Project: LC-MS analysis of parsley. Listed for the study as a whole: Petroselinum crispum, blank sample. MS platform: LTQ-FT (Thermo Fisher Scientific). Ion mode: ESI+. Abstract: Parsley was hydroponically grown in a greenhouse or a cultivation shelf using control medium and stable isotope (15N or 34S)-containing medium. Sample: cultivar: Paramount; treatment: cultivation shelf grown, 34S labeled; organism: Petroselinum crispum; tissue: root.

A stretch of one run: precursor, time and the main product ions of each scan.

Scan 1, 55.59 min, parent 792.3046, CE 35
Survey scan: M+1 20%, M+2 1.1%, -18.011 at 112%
591.2943:3
627.4094:18
644.7945:4
645.4391:27
663.2609:6
699.3029:2
717.3046:2
742.4103:11
755.7867:4
756.4819:24
773.6138:20
774.3867:100

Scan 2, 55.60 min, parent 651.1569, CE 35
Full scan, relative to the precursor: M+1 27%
271.1023:100
272.1990:38
433.1887:5
434.1163:3
475.1567:3
476.2733:2
519.1996:58
520.2629:36
565.1577:6
566.1212:4
633.2086:4
634.2567:3

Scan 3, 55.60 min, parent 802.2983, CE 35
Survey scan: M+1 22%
259.2042:6
343.0742:3
492.3045:4
493.3948:6
511.3670:3
529.3336:3
552.3792:3
553.2911:4
570.2947:7
579.3486:3
580.3188:19
586.2975:3
597.6271:4
598.3010:14
637.3707:8
638.3941:6
654.5199:17
655.3091:96
671.4029:3
672.3748:25
673.3149:67
709.3181:4
726.4090:4
727.4437:17
757.4319:5
766.3476:19
783.4666:26
784.4194:100

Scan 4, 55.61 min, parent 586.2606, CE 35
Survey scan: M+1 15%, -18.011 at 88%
205.9526:7
207.0963:3
259.2574:17
274.1572:6
277.2050:2
293.3499:4
310.1497:3
311.2782:3
318.2436:6
319.2550:12
327.2918:8
335.3780:3
341.2943:2
406.3179:4
420.2792:5
421.2705:10
439.2191:100
456.3217:5
457.2784:17
475.3174:3
492.7315:6
493.4810:3
510.2877:4
511.2379:5
549.4454:4
550.3599:9
567.4594:37
568.3870:97

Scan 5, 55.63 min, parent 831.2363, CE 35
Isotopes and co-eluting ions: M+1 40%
271.1153:100
272.1929:9
313.1604:3
433.0673:6
475.2551:3
501.2288:3
519.1263:93
520.1470:13
547.2548:5
565.2012:7
583.2488:12
584.2383:3
745.2153:5
795.1747:4
813.2229:21
814.2979:6

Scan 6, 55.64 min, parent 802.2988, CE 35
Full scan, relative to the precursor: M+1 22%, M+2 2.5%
259.2468:4
343.1392:5
492.5992:4
493.3900:6
511.3082:3
529.3663:3
552.3135:6
568.3979:3
570.3621:8
579.2188:3
580.2983:22
581.2744:4
597.1694:4
598.2492:19
637.3038:5
638.2064:4
654.1812:9
655.3239:100
671.2220:3
672.4189:20
673.3047:62
709.3989:7
726.2906:3
727.3475:13
757.3852:3
766.4245:18
783.5939:25
784.3631:99

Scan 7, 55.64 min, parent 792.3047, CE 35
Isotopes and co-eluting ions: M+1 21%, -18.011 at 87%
465.2554:2
627.3651:16
645.3648:32
662.4579:2
663.2662:8
699.3174:3
738.4014:4
741.7469:4
742.4883:5
756.3104:40
773.4031:13
774.3176:100

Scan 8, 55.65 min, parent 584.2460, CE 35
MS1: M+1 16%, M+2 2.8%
189.1649:10
206.0857:24
260.1198:3
267.1420:3
274.1897:4
293.2487:3
309.2413:6
311.1569:3
315.1609:4
316.2437:5
318.3159:33
334.2604:4
378.8270:3
381.2763:6
419.3742:17
428.3092:4
436.2842:7
437.2798:23
438.2466:7
454.5301:6
455.3256:9
473.2841:3
491.4370:8
509.3007:16
547.7158:5
548.5048:15
565.4207:13
566.3142:100

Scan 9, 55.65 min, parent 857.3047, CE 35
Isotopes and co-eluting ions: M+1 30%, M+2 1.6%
283.0199:20
356.2220:12
456.7017:11
473.4486:15
548.1961:12
582.2845:17
626.2049:12
639.5193:29
652.0621:12
674.9044:10
693.5811:17
707.4474:27
710.4277:16
719.4838:9
725.3030:62
728.2639:100
764.1528:17
770.4824:9
781.5588:14
782.4601:80
795.5028:12
813.5351:20
820.4429:15
825.6788:9
827.2991:14
838.2545:10
839.4772:67
841.9485:22

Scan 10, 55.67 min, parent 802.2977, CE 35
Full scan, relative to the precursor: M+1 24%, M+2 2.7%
259.2304:6
274.2341:3
343.2145:4
457.4211:3
492.3333:3
493.3765:7
511.3480:5
529.4434:4
552.2349:3
570.3794:9
579.0594:2
580.2888:21
581.1719:3
586.4294:4
597.6509:3
598.2870:18
637.3819:5
638.3718:6
654.5406:16
655.3423:100
672.5346:21
673.3534:66
709.4717:8
727.3326:11
757.5999:3
766.4362:14
783.7431:37
784.3946:90

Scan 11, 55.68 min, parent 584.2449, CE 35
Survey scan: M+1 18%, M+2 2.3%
189.1282:10
206.0043:23
267.0420:5
271.0979:4
293.2414:4
309.1058:11
311.2301:6
316.2568:6
318.1602:32
334.1807:6
381.2516:7
386.3913:6
402.2134:4
404.2803:6
419.2626:24
428.3370:4
436.3333:5
437.2650:26
438.2381:11
455.3742:10
463.1423:7
473.3127:5
491.3705:7
509.2079:19
530.3646:4
548.3554:19
565.4073:18
566.3334:100

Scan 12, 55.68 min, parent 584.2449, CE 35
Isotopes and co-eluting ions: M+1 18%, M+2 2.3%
206.1477:3
259.2428:11
277.2598:2
301.3168:4
310.2355:3
318.3289:3
319.2635:5
327.2046:2
335.3339:2
420.2603:4
421.3141:6
437.8194:3
438.6763:8
439.3391:35
456.3920:3
457.3327:5
493.2708:5
510.4045:4
511.2884:3
549.3577:3
550.3982:5
567.4968:33
568.2933:100

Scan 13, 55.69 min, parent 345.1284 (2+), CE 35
130.0494:23
133.9684:12
152.9783:52
224.4765:15
261.1446:8
274.1124:20
283.6397:31
291.5303:16
299.5192:9
300.6477:54
301.6189:12
310.1052:18
313.6453:9
322.1740:19
326.4203:22
327.3076:25
335.3924:21
336.3055:100
380.2372:10
437.3430:15
446.0850:17
447.4340:10
448.1112:77
537.1636:12
542.2475:15
560.3035:24
566.2888:13
568.2947:8

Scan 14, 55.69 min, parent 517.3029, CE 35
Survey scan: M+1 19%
339.3743:2
356.3771:4
371.4047:3
388.3262:100
485.4184:2
499.2946:7
500.4054:14

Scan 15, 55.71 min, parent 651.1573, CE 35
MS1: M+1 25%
271.0830:100
403.2390:3
433.1149:6
475.2345:3
519.1455:64
565.2352:6

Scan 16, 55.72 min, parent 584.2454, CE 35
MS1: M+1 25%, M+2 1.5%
189.1847:6
206.1466:14
274.2232:4
290.1262:4
291.1661:4
293.2343:4
309.2533:9
311.1884:6
316.2899:6
318.2131:27
334.2638:6
356.3611:5
381.2690:7
402.3423:5
419.2091:30
428.4569:5
436.1711:6
437.2571:27
438.2828:11
445.4022:5
454.3055:4
455.2571:14
473.1819:6
491.3735:8
509.3680:15
548.4202:17
565.4911:21
566.3278:100

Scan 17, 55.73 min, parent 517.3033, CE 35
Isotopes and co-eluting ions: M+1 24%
339.3046:3
356.3883:4
371.3490:4
388.3527:100
499.3317:6
500.3699:15

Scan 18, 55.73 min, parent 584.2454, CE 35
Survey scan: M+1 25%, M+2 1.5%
259.1948:10
277.1670:2
301.2791:5
310.1754:3
319.2152:3
420.3919:5
421.3585:6
438.5025:5
439.3825:25
456.2171:2
457.2571:6
493.4037:5
510.3399:3
511.3724:3
549.3400:3
550.3885:6
567.4657:25
568.2986:100

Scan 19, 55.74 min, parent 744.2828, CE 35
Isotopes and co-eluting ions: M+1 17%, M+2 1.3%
343.2912:3
399.3240:3
416.2833:5
417.3219:4
427.3076:2
434.2634:2
435.2703:3
451.1585:3
469.3033:2
512.1502:3
517.4014:2
535.5192:3
546.3779:3
578.4757:3
579.4306:19
596.2770:19
597.3085:56
613.4748:5
614.3998:31
615.3109:56
668.3162:4
669.3006:15
708.3884:37
725.3618:28
726.2979:100

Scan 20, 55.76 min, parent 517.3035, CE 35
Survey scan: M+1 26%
339.3277:3
356.3876:5
371.3887:4
388.3547:100
499.4045:6
500.3571:15

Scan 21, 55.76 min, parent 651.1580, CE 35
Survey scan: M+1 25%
271.0714:100
403.2662:2
433.2533:5
475.1685:3
519.1565:69
565.1657:6
633.3038:2

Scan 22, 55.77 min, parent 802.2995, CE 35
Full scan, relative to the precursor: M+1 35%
259.1956:8
343.2151:3
493.3625:5
511.3254:4
529.3522:2
552.3556:2
553.3264:3
568.3476:3
570.3173:7
580.2791:15
581.3050:7
586.3019:3
598.2103:22
599.3372:4
637.3281:4
638.4011:5
655.3047:89
656.3436:23
673.2878:65
674.3887:15
709.3071:6
727.2858:14
728.3607:3
766.3719:9
767.4942:3
784.2883:100
785.3864:23

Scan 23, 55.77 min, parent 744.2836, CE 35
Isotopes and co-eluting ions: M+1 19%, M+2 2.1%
343.2245:6
344.2339:6
345.3146:3
399.2875:3
416.1788:3
417.2970:4
427.0929:10
435.3640:6
445.3133:3
469.1542:4
494.2723:3
510.5924:2
511.5930:2
512.3646:5
574.3143:3
578.8632:3
579.4736:19
595.3912:6
596.3124:25
597.3677:81
613.4199:7
614.3081:49
615.2828:74
668.3295:6
669.3770:17
708.2206:38
725.5141:31
726.2994:100

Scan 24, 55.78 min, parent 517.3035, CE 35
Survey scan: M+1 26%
339.3596:3
356.2885:3
357.4083:3
371.2568:4
372.3687:4
388.3790:100
389.3549:75
450.3331:2
468.2879:2
499.3242:5
500.3126:18
501.3936:18

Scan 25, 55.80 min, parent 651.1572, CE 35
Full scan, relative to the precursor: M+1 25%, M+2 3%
271.0873:100
433.1885:6
475.1847:4
519.1280:69
565.0833:5
632.4533:3

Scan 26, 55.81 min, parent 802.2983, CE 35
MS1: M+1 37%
259.2828:6
277.2131:2
343.2162:3
457.4053:2
493.3477:4
511.3509:4
552.3015:2
553.3970:2
570.4149:6
580.2952:16
581.3459:5
586.3354:2
598.2462:20
637.3978:3
638.3843:5
655.3177:95
656.4018:18
673.2953:66
674.2200:13
709.2774:5
727.3132:10
728.3511:2
766.3650:15
767.4315:3
784.2874:100
785.2674:17

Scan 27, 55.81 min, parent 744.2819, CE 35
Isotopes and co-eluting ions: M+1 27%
343.2165:7
344.2451:10
399.2120:5
416.3156:3
427.2169:12
433.3425:2
435.3981:6
445.2214:2
469.3435:6
494.4205:2
511.2930:3
512.4450:9
539.7273:2
578.5755:2
579.4335:29
595.4808:9
596.3294:41
597.3154:100
613.3397:12
614.3663:73
615.2938:92
651.3732:4
668.3902:9
669.3318:25
707.4083:6
708.2947:43
725.4942:36
726.3703:84

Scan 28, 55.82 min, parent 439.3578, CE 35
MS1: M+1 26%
145.0178:3
180.9224:3
189.0311:4
191.0882:100
201.1987:5
203.2120:27
205.1490:5
217.1716:12
231.2353:6
245.1916:5
247.1300:7
249.1607:11
261.2991:3
302.1980:3
310.2238:12
323.1326:9
365.2760:46
365.9182:70
374.0620:23
374.6772:54
375.3104:10
393.4705:29
401.1623:6
401.8267:9
407.7891:6
421.3078:17
430.0841:41
430.8044:5

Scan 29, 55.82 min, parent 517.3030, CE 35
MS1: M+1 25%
356.3369:4
371.3306:4
372.3782:2
388.3928:100
389.3415:41
450.3148:3
485.4690:2
499.5083:7
500.3716:16
501.4012:9

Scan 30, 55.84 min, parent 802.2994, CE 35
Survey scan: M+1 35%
259.2434:5
343.2088:3
493.4073:5
508.2424:2
511.2846:3
529.3333:3
552.3436:4
563.2952:3
570.2315:7
580.2674:17
581.3199:7
586.3395:2
598.2634:18
599.3000:5
637.3541:3
638.3580:5
655.3419:100
656.4338:26
673.3097:74
674.4086:23
709.3013:7
727.3038:13
728.4053:4
766.3344:14
767.3840:5
784.3185:99
785.4015:29
